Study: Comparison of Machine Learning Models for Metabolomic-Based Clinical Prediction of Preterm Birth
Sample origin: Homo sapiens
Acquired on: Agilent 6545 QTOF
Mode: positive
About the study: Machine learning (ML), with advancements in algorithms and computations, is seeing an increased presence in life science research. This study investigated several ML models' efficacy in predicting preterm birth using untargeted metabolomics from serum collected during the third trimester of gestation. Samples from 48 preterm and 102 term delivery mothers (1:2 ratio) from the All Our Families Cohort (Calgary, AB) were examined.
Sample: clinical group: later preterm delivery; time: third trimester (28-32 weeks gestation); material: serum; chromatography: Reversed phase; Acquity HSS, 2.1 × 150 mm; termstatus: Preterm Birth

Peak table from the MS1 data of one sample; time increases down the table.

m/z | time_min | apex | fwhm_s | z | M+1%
441.246 | 4.10 | 3.7e2 | 2 | - | -
259.115 | 4.12 | 5.7e2 | 10 | - | -
289.125 | 4.12 | 3.8e2 | 3 | - | -
255.084 | 4.12 | 5.7e2 | 2 | - | -
227.125 | 4.13 | 6.4e2 | 6 | - | -
193.143 | 4.13 | 4.5e2 | 2 | - | -
264.125 | 4.13 | 3.6e2 | 2 | - | -
289.151 | 4.13 | 3.3e2 | 6 | - | -
265.120 | 4.13 | 1.3e3 | 5 | - | -
267.119 | 4.13 | 3.9e2 | 5 | - | -
199.094 | 4.13 | 3.5e2 | 3 | - | -
295.078 | 4.14 | 3.6e2 | 4 | - | -
116.107 | 4.14 | 3.2e2 | 1 | - | -
192.942 | 4.14 | 2.4e2 | 3 | - | -
344.194 | 4.14 | 1.2e3 | 8 | - | -
202.084 | 4.14 | 1.0e3 | 3 | - | -
186.068 | 4.14 | 7.6e2 | 3 | - | -
141.090 | 4.15 | 3.6e2 | 2 | - | -
245.185 | 4.16 | 9.2e2 | 3 | - | -
271.115 | 4.17 | 6.1e2 | 6 | - | -
201.110 | 4.17 | 4.9e2 | 4 | - | -
167.068 | 4.17 | 4.4e2 | 4 | - | -
221.128 | 4.17 | 4.0e2 | 3 | - | -
287.100 | 4.18 | 8.7e2 | 4 | - | -
213.072 | 4.18 | 6.6e2 | 4 | - | -
767.428 | 4.18 | 3.6e2 | 3 | - | -
105.033 | 4.19 | 1.1e3 | 3 | - | -
333.148 | 4.19 | 5.5e2 | 4 | - | -
202.047 | 4.19 | 4.8e2 | 2 | - | -
200.164 | 4.19 | 3.9e2 | 2 | - | -
160.134 | 4.19 | 8.0e2 | 4 | - | -
224.029 | 4.19 | 3.5e2 | 2 | - | -
211.130 | 4.19 | 3.4e2 | 2 | - | -
372.498 | 4.19 | 3.4e2 | 2 | - | -
180.065 | 4.20 | 6.5e2 | 3 | - | -
197.115 | 4.20 | 6.2e2 | 6 | - | -
291.167 | 4.20 | 4.3e2 | 7 | - | -
207.099 | 4.21 | 3.3e2 | 4 | - | -
193.143 | 4.22 | 9.1e2 | 5 | - | -
213.012 | 4.22 | 6.7e2 | 3 | - | -
364.222 | 4.22 | 4.9e2 | 12 | - | -
407.187 | 4.22 | 3.2e2 | 2 | - | -
100.076 | 4.22 | 2.7e2 | 2 | - | -
269.135 | 4.23 | 1.1e3 | 3 | - | -
148.562 | 4.23 | 6.2e2 | 4 | - | -
301.095 | 4.23 | 2.7e2 | 2 | - | -
311.885 | 4.23 | 5.6e2 | 4 | - | -
278.099 | 4.23 | 5.3e2 | 4 | - | -
91.006 | 4.23 | 4.1e2 | 44 | - | -
130.007 | 4.23 | 2.7e2 | 3 | - | -
123.081 | 4.24 | 5.3e2 | 3 | - | -
614.780 | 4.24 | 7.5e2 | 3 | 2 | 71
253.140 | 4.24 | 2.9e2 | 3 | - | -
402.234 | 4.25 | 9.9e2 | 4 | - | -
415.512 | 4.25 | 9.1e2 | 3 | 3 | 52
229.104 | 4.25 | 8.1e2 | 9 | - | -
294.085 | 4.25 | 5.5e2 | 5 | - | -
287.145 | 4.25 | 4.4e2 | 6 | - | -
635.351 | 4.25 | 3.2e2 | 3 | - | -
811.456 | 4.25 | 2.6e2 | 2 | - | -
347.899 | 4.26 | 7.8e2 | 3 | - | -
626.350 | 4.26 | 4.7e2 | 18 | - | -
705.392 | 4.26 | 3.1e2 | 7 | - | -
439.195 | 4.26 | 2.8e2 | 2 | - | -
943.988 | 4.26 | 2.8e2 | 2 | - | -
192.941 | 4.26 | 2.6e2 | 3 | - | -
463.529 | 4.27 | 8.4e2 | 4 | 3 | 67
434.519 | 4.27 | 6.1e2 | 4 | 3 | 78
348.149 | 4.27 | 5.1e2 | 4 | - | -
643.291 | 4.27 | 4.5e2 | 3 | - | -
97.969 | 4.27 | 2.4e2 | 2 | - | -
303.155 | 4.27 | 9.2e2 | 3 | - | -
686.807 | 4.27 | 8.2e2 | 3 | 2 | 53
767.429 | 4.27 | 5.9e2 | 8 | - | -
450.880 | 4.27 | 5.6e2 | 4 | 3 | 98
203.139 | 4.27 | 5.4e2 | 3 | - | -
175.073 | 4.27 | 3.8e2 | 2 | - | -
207.063 | 4.27 | 2.9e2 | 3 | - | -
421.870 | 4.28 | 4.6e2 | 1 | - | -
326.141 | 4.28 | 4.3e2 | 3 | - | -
245.135 | 4.28 | 3.8e2 | 4 | - | -
768.848 | 4.28 | 4.5e2 | 3 | 2 | 75
227.088 | 4.28 | 4.2e2 | 7 | - | -
186.149 | 4.29 | 1.2e3 | 4 | - | -
208.095 | 4.29 | 5.1e2 | 2 | - | -
314.216 | 4.29 | 5.0e2 | 2 | - | -
177.052 | 4.29 | 4.7e2 | 4 | - | -
169.085 | 4.29 | 3.2e2 | 4 | - | -
191.068 | 4.30 | 1.1e3 | 4 | - | -
194.116 | 4.30 | 8.2e2 | 4 | - | -
267.119 | 4.30 | 4.9e2 | 11 | - | -
273.130 | 4.30 | 3.3e2 | 2 | - | -
811.454 | 4.30 | 3.2e2 | 3 | - | -
552.314 | 4.30 | 3.1e2 | 4 | - | -
238.180 | 4.31 | 1.3e3 | 4 | - | -
363.198 | 4.31 | 9.9e2 | 4 | - | -
224.127 | 4.31 | 5.3e2 | 6 | - | -
210.044 | 4.31 | 4.7e2 | 4 | - | -
215.023 | 4.31 | 4.8e2 | 4 | - | -
670.376 | 4.32 | 2.9e2 | 5 | - | -
442.240 | 4.33 | 5.4e2 | 11 | - | -
432.279 | 4.33 | 3.8e2 | 2 | - | -
125.071 | 4.33 | 4.0e2 | 3 | - | -
781.445 | 4.33 | 2.9e2 | 3 | - | -
737.418 | 4.34 | 5.6e2 | 9 | - | -
456.248 | 4.34 | 5.2e2 | 3 | - | -
560.312 | 4.34 | 3.6e2 | 4 | 2 | 101
275.137 | 4.34 | 3.3e2 | 3 | - | -
184.003 | 4.34 | 3.0e2 | 2 | - | -
430.744 | 4.34 | 3.0e2 | 3 | - | -
489.222 | 4.34 | 1.4e3 | 3 | 3 | 64
744.320 | 4.34 | 1.2e3 | 3 | 2 | 87
165.102 | 4.34 | 9.5e2 | 4 | - | -
214.106 | 4.34 | 4.3e2 | 3 | - | -
764.436 | 4.34 | 4.0e2 | 9 | - | -
196.050 | 4.35 | 1.0e3 | 3 | - | -
376.906 | 4.35 | 1.0e3 | 3 | - | -
652.366 | 4.35 | 9.9e2 | 11 | 1 | 50
878.496 | 4.35 | 6.3e2 | 7 | 1 | 43
386.204 | 4.35 | 5.4e2 | 4 | - | -
752.302 | 4.35 | 4.7e2 | 3 | - | -
450.743 | 4.35 | 3.9e2 | 9 | - | -
287.145 | 4.35 | 3.7e2 | 3 | - | -
376.656 | 4.35 | 1.2e3 | 3 | 2 | 41
441.738 | 4.35 | 7.7e2 | 11 | - | -
971.554 | 4.35 | 5.1e2 | 14 | - | -
755.311 | 4.35 | 4.7e2 | 3 | 2 | 80
263.149 | 4.35 | 2.8e2 | 2 | - | -
247.141 | 4.36 | 7.3e2 | 3 | - | -
502.540 | 4.36 | 5.5e2 | 3 | - | -
114.091 | 4.36 | 4.9e2 | 4 | - | -
597.822 | 4.36 | 2.5e2 | 5 | - | -
139.076 | 4.37 | 7.2e2 | 6 | - | -
419.756 | 4.37 | 4.5e2 | 12 | - | -
400.219 | 4.37 | 4.5e2 | 12 | - | -
763.434 | 4.38 | 7.6e2 | 13 | - | -
528.793 | 4.38 | 2.3e2 | 4 | - | -
253.104 | 4.38 | 1.4e3 | 7 | - | -
303.141 | 4.38 | 6.1e2 | 8 | - | -
248.125 | 4.38 | 4.3e2 | 3 | - | -
303.166 | 4.39 | 4.8e2 | 11 | - | -
227.088 | 4.39 | 3.9e2 | 3 | - | -
246.022 | 4.39 | 5.5e2 | 3 | - | -
293.083 | 4.39 | 3.2e2 | 2 | - | -
427.754 | 4.40 | 3.4e2 | 4 | - | -
161.058 | 4.40 | 4.9e2 | 3 | - | -
235.070 | 4.40 | 4.5e2 | 2 | - | -
91.007 | 4.40 | 4.1e2 | 4 | - | -
497.773 | 4.41 | 7.7e2 | 12 | - | -
377.176 | 4.41 | 2.7e2 | 1 | - | -
477.305 | 4.41 | 7.8e2 | 10 | - | -
361.182 | 4.41 | 5.9e2 | 3 | - | -
506.778 | 4.41 | 4.3e2 | 12 | - | -
739.328 | 4.42 | 4.3e2 | 3 | - | -
609.788 | 4.42 | 3.9e2 | 1 | - | -
97.969 | 4.42 | 2.4e2 | 2 | - | -
169.120 | 4.43 | 5.7e2 | 3 | - | -
144.983 | 4.43 | 3.9e2 | 11 | - | -
819.478 | 4.43 | 2.4e2 | 3 | - | -
223.094 | 4.43 | 1.2e3 | 6 | - | -
506.277 | 4.43 | 7.1e2 | 12 | - | -
283.115 | 4.43 | 3.1e2 | 4 | - | -
225.073 | 4.44 | 3.7e2 | 6 | - | -
183.101 | 4.44 | 3.4e2 | 3 | - | -
231.090 | 4.44 | 3.4e2 | 2 | - | -
528.290 | 4.44 | 4.9e2 | 13 | - | -
279.120 | 4.44 | 3.2e2 | 2 | - | -
420.733 | 4.45 | 3.9e2 | 11 | - | -
191.068 | 4.45 | 7.0e2 | 3 | - | -
248.125 | 4.45 | 5.6e2 | 4 | - | -
475.290 | 4.45 | 5.1e2 | 9 | - | -
498.276 | 4.45 | 3.8e2 | 13 | - | -
356.881 | 4.45 | 2.6e2 | 4 | - | -
455.261 | 4.46 | 1.0e3 | 5 | - | -
583.824 | 4.46 | 4.4e2 | 10 | 2 | 85
476.302 | 4.46 | 3.2e2 | 2 | - | -
222.110 | 4.46 | 2.8e2 | 2 | - | -
193.083 | 4.47 | 8.5e2 | 6 | - | -
257.099 | 4.47 | 6.9e2 | 4 | - | -
258.131 | 4.47 | 5.5e2 | 7 | - | -
251.088 | 4.47 | 3.8e2 | 2 | - | -
285.130 | 4.47 | 3.3e2 | 3 | - | -
97.969 | 4.47 | 3.0e2 | 2 | - | -
626.351 | 4.47 | 2.7e2 | 4 | - | -
448.745 | 4.47 | 3.3e2 | 2 | - | -
456.263 | 4.47 | 3.2e2 | 2 | - | -
972.557 | 4.48 | 3.3e2 | 11 | - | -
200.097 | 4.49 | 9.9e2 | 3 | - | -
486.281 | 4.49 | 4.0e2 | 3 | - | -
254.175 | 4.49 | 2.7e2 | 2 | - | -
552.806 | 4.49 | 1.3e3 | 12 | - | -
561.811 | 4.49 | 6.0e2 | 15 | - | -
407.224 | 4.49 | 5.7e2 | 4 | - | -
341.216 | 4.49 | 4.0e2 | 3 | - | -
286.200 | 4.49 | 3.5e2 | 2 | - | -
91.006 | 4.50 | 4.7e2 | 2 | - | -
254.136 | 4.50 | 4.1e2 | 3 | - | -
251.125 | 4.50 | 3.7e2 | 4 | - | -
185.128 | 4.50 | 3.2e2 | 1 | - | -
553.308 | 4.51 | 8.8e2 | 13 | - | -
175.074 | 4.51 | 7.2e2 | 3 | - | -
258.242 | 4.51 | 3.8e2 | 2 | - | -
88.932 | 4.52 | 2.5e2 | 2 | - | -
504.279 | 4.52 | 4.9e2 | 15 | - | -
553.810 | 4.52 | 4.4e2 | 12 | - | -
819.479 | 4.52 | 4.1e2 | 8 | - | -
511.287 | 4.52 | 3.7e2 | 16 | - | -
172.097 | 4.52 | 3.3e2 | 2 | - | -
567.327 | 4.53 | 3.2e2 | 10 | - | -
101.059 | 4.53 | 3.0e2 | 4 | - | -
174.128 | 4.54 | 1.2e3 | 8 | - | -
874.502 | 4.54 | 3.9e2 | 17 | - | -
538.821 | 4.54 | 2.6e2 | 3 | - | -
192.099 | 4.54 | 1.1e3 | 3 | - | -
818.476 | 4.54 | 8.4e2 | 9 | - | -
166.086 | 4.54 | 4.5e2 | 3 | - | -
530.824 | 4.54 | 4.3e2 | 10 | - | -
214.918 | 4.54 | 4.2e2 | 23 | - | -
129.090 | 4.54 | 3.3e2 | 3 | - | -
541.815 | 4.54 | 3.2e2 | 8 | - | -
609.343 | 4.55 | 4.5e2 | 16 | - | -
514.305 | 4.55 | 4.0e2 | 9 | - | -
170.117 | 4.55 | 3.0e2 | 3 | - | -
269.099 | 4.55 | 5.6e2 | 3 | - | -
248.126 | 4.56 | 6.5e2 | 4 | - | -
253.140 | 4.56 | 3.7e2 | 4 | - | -
229.105 | 4.56 | 5.2e2 | 5 | - | -
562.313 | 4.56 | 4.5e2 | 14 | - | -
386.203 | 4.57 | 9.2e2 | 5 | - | -
210.110 | 4.57 | 5.5e2 | 3 | - | -
559.813 | 4.57 | 5.3e2 | 16 | - | -
294.691 | 4.57 | 5.7e2 | 4 | - | -
313.663 | 4.57 | 4.9e2 | 3 | - | -
249.109 | 4.57 | 3.7e2 | 3 | - | -
608.340 | 4.58 | 1.3e3 | 12 | 2 | 74
224.128 | 4.58 | 7.2e2 | 3 | - | -
588.373 | 4.58 | 7.1e2 | 5 | - | -
476.267 | 4.58 | 7.0e2 | 13 | - | -
639.358 | 4.58 | 4.1e2 | 15 | - | -
213.073 | 4.58 | 3.7e2 | 3 | - | -
358.209 | 4.59 | 9.5e2 | 4 | - | -
347.166 | 4.59 | 4.9e2 | 7 | - | -
566.329 | 4.59 | 7.4e2 | 14 | - | -
217.143 | 4.59 | 3.9e2 | 3 | - | -
560.316 | 4.60 | 3.8e2 | 14 | - | -
323.122 | 4.60 | 3.7e2 | 3 | - | -
123.081 | 4.60 | 3.5e2 | 5 | - | -
199.131 | 4.60 | 7.4e2 | 4 | - | -
617.345 | 4.60 | 7.2e2 | 13 | 2 | 69
212.071 | 4.60 | 6.5e2 | 2 | - | -
196.096 | 4.60 | 5.2e2 | 4 | - | -
586.357 | 4.60 | 3.5e2 | 11 | 2 | 82
664.376 | 4.61 | 9.1e2 | 13 | - | -
402.235 | 4.61 | 6.5e2 | 4 | - | -
144.984 | 4.61 | 3.0e2 | 5 | - | -
985.569 | 4.61 | 2.1e2 | 4 | - | -
273.130 | 4.61 | 3.4e2 | 5 | - | -
695.394 | 4.61 | 3.1e2 | 10 | - | -
209.078 | 4.62 | 6.2e2 | 6 | - | -
128.107 | 4.62 | 4.6e2 | 4 | - | -
481.274 | 4.62 | 2.8e2 | 3 | - | -
117.549 | 4.62 | 5.9e2 | 5 | - | -
476.768 | 4.62 | 3.6e2 | 11 | - | -
455.261 | 4.62 | 3.4e2 | 3 | - | -
122.097 | 4.62 | 2.4e2 | 3 | - | -
211.144 | 4.63 | 7.9e2 | 3 | - | -
150.090 | 4.63 | 4.7e2 | 3 | - | -
414.235 | 4.63 | 3.8e2 | 17 | - | -
663.874 | 4.64 | 1.1e3 | 12 | 1 | 48
225.073 | 4.64 | 1.1e3 | 4 | - | -
331.209 | 4.64 | 3.3e2 | 1 | - | -
206.079 | 4.64 | 2.7e2 | 4 | - | -
672.879 | 4.64 | 5.7e2 | 13 | - | -
239.070 | 4.64 | 3.6e2 | 2 | - | -
641.891 | 4.64 | 3.0e2 | 8 | - | -
514.306 | 4.65 | 3.5e2 | 3 | - | -
673.381 | 4.66 | 4.7e2 | 13 | - | -
221.078 | 4.66 | 3.7e2 | 3 | - | -
513.302 | 4.66 | 1.3e3 | 18 | - | -
191.068 | 4.66 | 2.6e2 | 2 | - | -
469.277 | 4.67 | 3.7e2 | 5 | - | -
192.942 | 4.67 | 2.9e2 | 4 | - | -
402.268 | 4.67 | 1.4e3 | 3 | - | -
183.063 | 4.67 | 8.7e2 | 3 | - | -
929.544 | 4.67 | 5.9e2 | 12 | 1 | 49
233.114 | 4.67 | 5.0e2 | 4 | - | -
265.104 | 4.67 | 4.1e2 | 13 | - | -
385.242 | 4.67 | 4.0e2 | 2 | - | -
428.243 | 4.67 | 3.4e2 | 3 | - | -
943.989 | 4.67 | 3.1e2 | 5 | - | -
122.097 | 4.67 | 3.0e2 | 3 | - | -
671.880 | 4.67 | 2.8e2 | 6 | - | -
139.075 | 4.67 | 2.7e2 | 3 | - | -
615.347 | 4.68 | 4.5e2 | 19 | 2 | 89
205.045 | 4.68 | 4.1e2 | 2 | - | -
750.426 | 4.68 | 3.9e2 | 15 | - | -
279.120 | 4.68 | 3.4e2 | 2 | - | -
622.355 | 4.68 | 3.4e2 | 17 | - | -
602.340 | 4.68 | 2.7e2 | 4 | - | -
697.426 | 4.68 | 2.7e2 | 2 | - | -
286.236 | 4.69 | 9.9e2 | 3 | - | -
91.007 | 4.69 | 3.9e2 | 19 | - | -
699.438 | 4.69 | 3.0e2 | 3 | - | -
671.383 | 4.70 | 4.1e2 | 15 | - | -
420.294 | 4.70 | 4.0e2 | 3 | - | -
163.549 | 4.70 | 9.1e2 | 3 | - | -
217.143 | 4.70 | 7.3e2 | 4 | - | -
261.156 | 4.70 | 6.6e2 | 4 | - | -
283.151 | 4.70 | 5.8e2 | 6 | - | -
350.225 | 4.70 | 4.9e2 | 12 | - | -
267.119 | 4.71 | 1.2e3 | 4 | - | -
719.408 | 4.71 | 1.1e3 | 12 | 2 | 76
531.801 | 4.71 | 7.0e2 | 12 | 2 | 70
143.036 | 4.71 | 5.0e2 | 3 | - | -
189.050 | 4.71 | 4.5e2 | 3 | - | -
291.081 | 4.71 | 3.4e2 | 2 | - | -
471.736 | 4.71 | 3.0e2 | 3 | - | -
386.204 | 4.71 | 9.4e2 | 3 | - | -
784.449 | 4.71 | 5.1e2 | 13 | - | -
775.946 | 4.71 | 5.0e2 | 11 | - | -
694.892 | 4.71 | 4.0e2 | 13 | - | -
131.002 | 4.71 | 3.6e2 | 5 | - | -
750.928 | 4.71 | 3.5e2 | 9 | - | -
273.130 | 4.71 | 3.2e2 | 3 | - | -
728.413 | 4.72 | 6.1e2 | 12 | 2 | 82
727.412 | 4.72 | 3.6e2 | 9 | - | -
112.533 | 4.72 | 3.4e2 | 2 | - | -
369.198 | 4.72 | 3.0e2 | 4 | - | -
120.081 | 4.72 | 1.1e3 | 3 | - | -
774.942 | 4.72 | 7.6e2 | 12 | 2 | 103
723.429 | 4.72 | 6.9e2 | 14 | - | -
679.887 | 4.72 | 2.9e2 | 4 | - | -
729.416 | 4.72 | 2.8e2 | 2 | - | -
238.180 | 4.73 | 7.3e2 | 3 | - | -
670.882 | 4.73 | 5.1e2 | 15 | - | -
751.431 | 4.73 | 3.5e2 | 5 | - | -
483.275 | 4.73 | 1.2e3 | 16 | - | -
735.438 | 4.74 | 1.4e3 | 16 | 1 | 46
219.099 | 4.74 | 1.1e3 | 3 | - | -
452.736 | 4.74 | 1.1e3 | 5 | 2 | 50
587.335 | 4.74 | 6.9e2 | 13 | - | -
649.880 | 4.74 | 4.0e2 | 2 | - | -
805.959 | 4.74 | 3.5e2 | 11 | - | -
279.096 | 4.75 | 4.1e2 | 2 | - | -
472.283 | 4.75 | 3.2e2 | 11 | - | -
168.138 | 4.75 | 6.7e2 | 4 | - | -
643.371 | 4.75 | 5.2e2 | 13 | - | -
283.114 | 4.75 | 3.4e2 | 7 | - | -
427.741 | 4.76 | 6.4e2 | 14 | - | -
625.373 | 4.76 | 6.2e2 | 12 | - | -
782.946 | 4.76 | 3.2e2 | 6 | - | -
587.836 | 4.76 | 5.2e2 | 13 | - | -
218.115 | 4.77 | 5.4e2 | 3 | - | -
839.983 | 4.77 | 4.4e2 | 12 | - | -
726.916 | 4.77 | 3.7e2 | 9 | - | -
398.162 | 4.77 | 3.5e2 | 3 | - | -
592.344 | 4.77 | 3.3e2 | 6 | - | -
861.996 | 4.77 | 2.8e2 | 4 | - | -
677.397 | 4.77 | 7.0e2 | 13 | - | -
834.496 | 4.77 | 6.0e2 | 12 | - | -
329.156 | 4.77 | 4.1e2 | 6 | - | -
253.140 | 4.77 | 3.7e2 | 6 | - | -
830.477 | 4.78 | 8.1e2 | 12 | 2 | 89
554.250 | 4.78 | 4.2e2 | 2 | - | -
184.003 | 4.78 | 3.9e2 | 39 | - | -
131.002 | 4.78 | 2.9e2 | 5 | - | -
382.483 | 4.78 | 2.8e2 | 2 | - | -
839.481 | 4.78 | 6.5e2 | 11 | - | -
783.947 | 4.78 | 5.5e2 | 12 | - | -
251.175 | 4.78 | 4.1e2 | 2 | - | -
126.091 | 4.79 | 7.2e2 | 4 | - | -
239.089 | 4.79 | 5.9e2 | 5 | - | -
391.192 | 4.79 | 4.4e2 | 6 | - | -
678.395 | 4.79 | 4.0e2 | 13 | - | -
469.276 | 4.79 | 3.6e2 | 2 | - | -
90.008 | 4.79 | 3.6e2 | 3 | - | -
861.495 | 4.79 | 3.4e2 | 9 | 1 | 85
428.243 | 4.79 | 3.0e2 | 4 | - | -
405.758 | 4.80 | 6.3e2 | 10 | - | -
261.156 | 4.80 | 5.9e2 | 2 | - | -
806.461 | 4.80 | 3.6e2 | 9 | - | -
483.776 | 4.81 | 6.8e2 | 17 | - | -
211.143 | 4.81 | 5.6e2 | 3 | - | -
788.464 | 4.81 | 5.6e2 | 18 | - | -
726.414 | 4.81 | 4.9e2 | 14 | - | -
781.950 | 4.81 | 4.3e2 | 15 | 2 | 100
179.068 | 4.81 | 4.0e2 | 6 | - | -
713.408 | 4.81 | 3.6e2 | 3 | - | -
449.838 | 4.81 | 3.5e2 | 1 | - | -
655.279 | 4.81 | 3.5e2 | 3 | - | -
886.512 | 4.81 | 7.4e2 | 10 | 2 | 59
161.058 | 4.81 | 4.8e2 | 3 | - | -
951.050 | 4.81 | 3.4e2 | 9 | - | -
791.456 | 4.81 | 2.7e2 | 4 | - | -
165.089 | 4.82 | 1.1e3 | 3 | - | -
446.294 | 4.82 | 9.8e2 | 3 | - | -
539.311 | 4.82 | 9.5e2 | 16 | - | -
666.270 | 4.82 | 4.2e2 | 2 | - | -
838.481 | 4.82 | 3.3e2 | 12 | - | -
845.485 | 4.82 | 2.6e2 | 2 | - | -
